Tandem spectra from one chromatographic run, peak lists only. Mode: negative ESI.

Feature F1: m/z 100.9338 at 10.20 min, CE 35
83.9305, 4074;
100.9332, 9999

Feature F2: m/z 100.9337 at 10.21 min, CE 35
50.7144, 591;
53.3650, 328;
56.1482, 344;
57.1955, 351;
63.1294, 381;
64.1073, 343;
83.9306, 422;
84.9306, 9999

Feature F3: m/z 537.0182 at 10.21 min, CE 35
218.9156, 691;
254.9554, 846;
266.9861, 742;
302.9856, 1280;
317.2863, 760;
322.9920, 1236;
350.9868, 794;
352.9826, 9999;
368.9771, 1044;
370.9911, 777;
372.9886, 9193;
392.9949, 5756;
413.0006, 3200;
416.9753, 864;
433.0086, 1411;
436.9833, 1056;
456.9896, 1134;
476.9994, 903;
511.9629, 705;
517.0099, 1577;
537.0182, 1374

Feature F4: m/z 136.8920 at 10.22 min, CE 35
93.0341, 439;
99.9253, 2951;
101.9238, 247;
109.0401, 95;
116.9952, 180;
136.8911, 9999

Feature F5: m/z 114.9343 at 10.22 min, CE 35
97.9310, 9999;
114.9337, 8197

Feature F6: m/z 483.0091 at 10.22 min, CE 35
86.9717, 1097;
113.1216, 1136;
162.8937, 1060;
178.0236, 1174;
222.9991, 1639;
248.9961, 1487;
252.9894, 3203;
268.9836, 1243;
272.9950, 2082;
279.0041, 2042;
290.9856, 5126;
293.0017, 1737;
299.0113, 2719;
310.9918, 1733;
314.9842, 1189;
318.9805, 9999;
319.0174, 1826;
334.9929, 1288;
338.9868, 7680;
339.0233, 1634;
351.9419, 1081;
356.9776, 1639;
358.9933, 5605;
378.9998, 2915;
382.9937, 1716;
402.9782, 2605;
422.9833, 1669;
439.9902, 1160;
483.0041, 2119

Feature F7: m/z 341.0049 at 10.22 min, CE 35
68.9955, 835;
92.9955, 1159;
96.9596, 937;
116.9282, 2763;
116.9953, 822;
149.8178, 791;
166.9921, 964;
183.0115, 734;
192.9887, 1063;
204.9888, 1428;
216.9886, 9999;
232.9836, 925;
236.9953, 6371;
252.9893, 3012;
254.9859, 3520;
257.0020, 1117;
260.9787, 1234;
260.9973, 1510;
268.1592, 823;
268.7851, 844;
272.9953, 1243;
273.7314, 769;
274.3356, 763;
280.9840, 3376;
281.0004, 1354;
300.9729, 845;
300.9903, 3906;
301.0083, 1029;
320.9770, 2193;
320.9968, 2243;
341.0040, 3093

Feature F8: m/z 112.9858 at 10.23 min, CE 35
68.9954, 9999

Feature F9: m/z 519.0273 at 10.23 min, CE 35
71.9273, 956;
73.9396, 1078;
137.1030, 1006;
195.1162, 981;
216.7520, 1128;
221.9746, 980;
232.1282, 1069;
270.9984, 1036;
284.9945, 1400;
314.9856, 8954;
328.9817, 3684;
334.9919, 9999;
350.9863, 1142;
354.9982, 9359;
375.0041, 7924;
394.9718, 2084;
395.0100, 4231;
396.9890, 1376;
414.9785, 1383;
499.0175, 1058

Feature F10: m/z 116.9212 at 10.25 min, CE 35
99.9253, 9999;
100.9254, 536

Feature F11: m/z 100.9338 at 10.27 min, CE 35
83.9305, 4025;
100.9332, 9999

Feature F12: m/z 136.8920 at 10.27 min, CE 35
66.9987, 201;
93.0343, 1349;
99.9254, 2479;
104.8795, 222;
116.9953, 799;
136.8913, 9999

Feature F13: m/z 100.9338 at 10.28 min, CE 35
58.0295, 620;
83.9307, 936;
84.9306, 9999

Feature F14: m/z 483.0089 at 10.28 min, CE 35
216.9887, 1278;
226.0704, 1180;
228.9892, 1931;
252.9897, 2206;
268.9823, 1489;
270.9992, 1589;
272.9954, 2362;
276.9903, 1631;
279.0042, 2800;
290.9856, 7607;
292.9843, 1211;
293.0024, 1811;
294.9790, 1103;
299.0111, 1669;
306.9806, 1213;
310.9928, 2434;
314.9857, 2387;
318.9807, 9999;
319.0178, 2334;
334.9926, 1341;
336.9900, 1318;
338.9871, 7704;
339.0229, 1600;
354.9790, 1542;
358.9931, 6518;
362.9856, 2402;
369.2825, 1189;
378.9995, 2983;
382.9915, 1900;
399.0065, 1813;
402.9796, 3518;
422.9872, 1135;
462.9984, 2043;
469.6524, 1273;
483.0093, 3264

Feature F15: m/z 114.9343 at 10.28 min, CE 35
68.9954, 632;
97.9310, 9999;
114.9337, 8217

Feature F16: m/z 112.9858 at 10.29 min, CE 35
68.9954, 9999

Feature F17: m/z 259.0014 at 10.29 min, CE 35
68.9955, 1471;
82.9864, 907;
92.9955, 1067;
112.9853, 1070;
125.0705, 778;
142.9924, 1088;
154.9922, 9999;
174.9982, 6552;
190.9924, 2561;
192.9889, 3286;
198.9827, 1377;
218.9868, 1366;
219.0067, 1088;
230.9857, 1111;
238.9932, 2566;
259.0000, 2391

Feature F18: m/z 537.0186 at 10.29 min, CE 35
98.0332, 577;
108.8989, 503;
146.9873, 589;
216.9897, 593;
229.0060, 657;
302.9848, 2102;
322.9920, 826;
342.9979, 811;
344.7669, 613;
350.9850, 698;
352.9819, 9999;
372.9880, 7333;
392.9944, 4318;
413.0010, 1935;
416.9765, 744;
433.0057, 974;
436.9820, 914;
453.5476, 651;
456.9879, 870;
476.9906, 713;
494.2393, 758;
497.0017, 643;
537.0151, 1138

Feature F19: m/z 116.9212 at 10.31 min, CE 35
99.9253, 9999;
100.9254, 568

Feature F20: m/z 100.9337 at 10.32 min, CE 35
83.9304, 4433;
100.9331, 9999

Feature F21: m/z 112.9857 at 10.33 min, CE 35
68.9954, 9999;
112.9851, 329

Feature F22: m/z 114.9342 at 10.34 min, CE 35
68.9954, 712;
97.9310, 9999;
114.9337, 8222

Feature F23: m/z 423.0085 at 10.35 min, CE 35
92.9955, 755;
112.9851, 981;
130.0094, 945;
142.8862, 855;
154.9925, 1116;
172.1789, 823;
192.8395, 748;
218.9864, 889;
250.9924, 1439;
258.9034, 778;
266.9847, 1927;
272.9975, 1189;
274.9928, 1404;
278.8871, 756;
278.9852, 9999;
290.9853, 938;
292.9833, 1139;
294.9997, 934;
298.9918, 7109;
302.9867, 1612;
306.9810, 1102;
314.9847, 2140;
316.9824, 2457;
318.9982, 3906;
319.9272, 829;
339.0042, 1150;
342.9799, 4834;
362.9867, 3122;
382.9937, 3501;
402.9771, 1803;
403.0027, 1197;
423.0106, 2335

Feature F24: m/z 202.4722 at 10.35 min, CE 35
99.9254, 1705;
100.9256, 633;
100.9332, 2198;
116.9282, 9999;
116.9954, 4523;
117.9283, 1357;
121.9568, 467;
132.9901, 571;
154.9924, 1704;
182.9871, 3283

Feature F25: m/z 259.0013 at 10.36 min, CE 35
55.9021, 721;
68.9955, 1648;
69.9639, 841;
92.9953, 904;
93.9269, 819;
116.9280, 884;
130.8575, 785;
154.9921, 9999;
174.9981, 7094;
192.9888, 2676;
195.0052, 831;
210.9991, 1063;
218.9869, 1505;
230.9850, 1876;
238.9927, 1920;
259.0002, 1594

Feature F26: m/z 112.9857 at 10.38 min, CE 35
68.9954, 9999;
112.9851, 304

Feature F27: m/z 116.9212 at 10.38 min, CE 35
99.9255, 9999;
100.9256, 611

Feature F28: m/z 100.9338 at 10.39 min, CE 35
83.9305, 3879;
100.9333, 9999

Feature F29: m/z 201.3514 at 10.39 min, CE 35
91.9183, 374;
92.9955, 395;
99.9255, 6235;
100.9257, 653;
104.9954, 464;
116.9281, 9999;
132.9902, 1252;
140.9953, 394;
160.9851, 834;
161.0015, 567;
164.8352, 387;
180.9913, 564

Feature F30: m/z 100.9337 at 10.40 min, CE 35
59.0131, 399;
59.9281, 373;
65.0015, 500;
83.9305, 835;
84.9306, 9999

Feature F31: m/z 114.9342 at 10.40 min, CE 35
68.9954, 760;
97.9309, 9999;
114.9336, 8451

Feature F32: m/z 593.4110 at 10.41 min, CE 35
74.8988, 2502;
108.9895, 2339;
136.9136, 2298;
185.0620, 2268;
191.9900, 2289;
193.2482, 2481;
222.1956, 2973;
264.9885, 2768;
303.1802, 5322;
312.9903, 3452;
320.9949, 4045;
321.1916, 2981;
339.0054, 2990;
342.9798, 3820;
344.9967, 2257;
348.9889, 3105;
368.9970, 3488;
388.9799, 3159;
459.9674, 2854;
547.4035, 9999

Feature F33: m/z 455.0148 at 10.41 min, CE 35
154.9925, 1799;
175.9012, 1023;
192.9889, 1305;
216.9889, 1232;
242.9859, 1483;
266.9883, 1296;
278.9869, 1028;
281.0011, 1100;
290.9852, 9999;
304.9826, 2467;
310.9922, 8153;
312.8438, 1196;
314.9868, 1385;
326.9864, 2285;
328.9827, 2600;
330.9790, 1039;
330.9981, 6259;
334.9929, 1122;
344.9792, 1016;
351.0059, 2095;
354.9788, 1625;
374.9860, 1988;
394.9957, 1319;
415.0018, 1601;
455.0202, 1511

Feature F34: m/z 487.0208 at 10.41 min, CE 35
85.0895, 725;
142.9688, 790;
167.1864, 738;
204.9884, 689;
216.9882, 1188;
237.9996, 731;
242.9866, 720;
254.9855, 820;
265.2041, 745;
266.9857, 2624;
272.9955, 799;
298.3438, 753;
302.9853, 7856;
316.9822, 2430;
318.9805, 787;
320.9966, 768;
322.9914, 9999;
338.9850, 938;
340.9818, 1456;
342.9978, 4614;
358.9917, 981;
360.9884, 1049;
363.0039, 3476;
366.9782, 947;
382.9736, 1230;
386.9869, 1432;
426.9752, 870;
467.0117, 1079;
487.0197, 1496

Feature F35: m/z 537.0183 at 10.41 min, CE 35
75.9314, 535;
113.9973, 625;
202.9307, 539;
264.8234, 571;
302.9865, 998;
322.9921, 1523;
352.9825, 9999;
372.9883, 6376;
376.9830, 865;
392.9950, 4914;
413.0010, 3142;
433.0072, 1628;
436.9850, 1165;
453.0156, 801;
517.0152, 720;
537.0189, 835

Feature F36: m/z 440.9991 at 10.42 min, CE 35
88.9314, 828;
109.9176, 826;
118.9234, 868;
187.8609, 792;
220.9832, 950;
229.0079, 1035;
240.9890, 1406;
248.9977, 881;
258.2278, 900;
266.9854, 4777;
302.9873, 821;
312.9897, 1634;
314.9872, 1665;
316.9828, 9999;
320.9951, 1927;
336.9891, 4821;
340.9838, 2295;
352.9828, 3208;
354.9799, 1059;
356.9957, 1361;
360.9899, 1335;
380.9768, 3484;
400.9828, 2898;
420.9883, 1649;
440.9990, 4177

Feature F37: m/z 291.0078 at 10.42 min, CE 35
58.9195, 679;
88.0261, 703;
92.9955, 1180;
108.9907, 902;
116.9954, 3300;
154.9921, 1014;
166.9920, 6025;
186.9984, 9999;
202.9924, 1307;
204.9888, 2951;
207.0044, 4087;
222.9820, 791;
226.9925, 820;
230.9872, 1588;
246.9995, 1940;
250.9769, 745;
250.9931, 1301;
254.8922, 746;
263.7539, 744;
270.9807, 2032;
270.9995, 2112;
291.0059, 1847

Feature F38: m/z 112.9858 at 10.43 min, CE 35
68.9954, 9999;
112.9851, 311

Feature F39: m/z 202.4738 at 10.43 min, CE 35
56.0198, 425;
64.9774, 624;
66.0740, 414;
66.9988, 632;
70.0851, 456;
92.9953, 462;
99.9253, 2058;
100.9257, 873;
100.9332, 1864;
101.8568, 428;
116.9281, 9999;
116.9953, 5952;
117.9282, 1468;
132.9902, 765;
144.9521, 454;
154.9922, 2551;
182.9870, 3537;
197.0350, 513

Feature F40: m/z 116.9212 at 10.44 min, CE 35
99.9255, 9999;
100.9256, 644

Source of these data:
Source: Homo sapiens
MS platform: Thermo Orbitrap Fusion Lumos Tribrid
Material: pre-infusion CD19 CAR-T cells
Clinical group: leukemia
Method: reversed-phase negative mode
Sample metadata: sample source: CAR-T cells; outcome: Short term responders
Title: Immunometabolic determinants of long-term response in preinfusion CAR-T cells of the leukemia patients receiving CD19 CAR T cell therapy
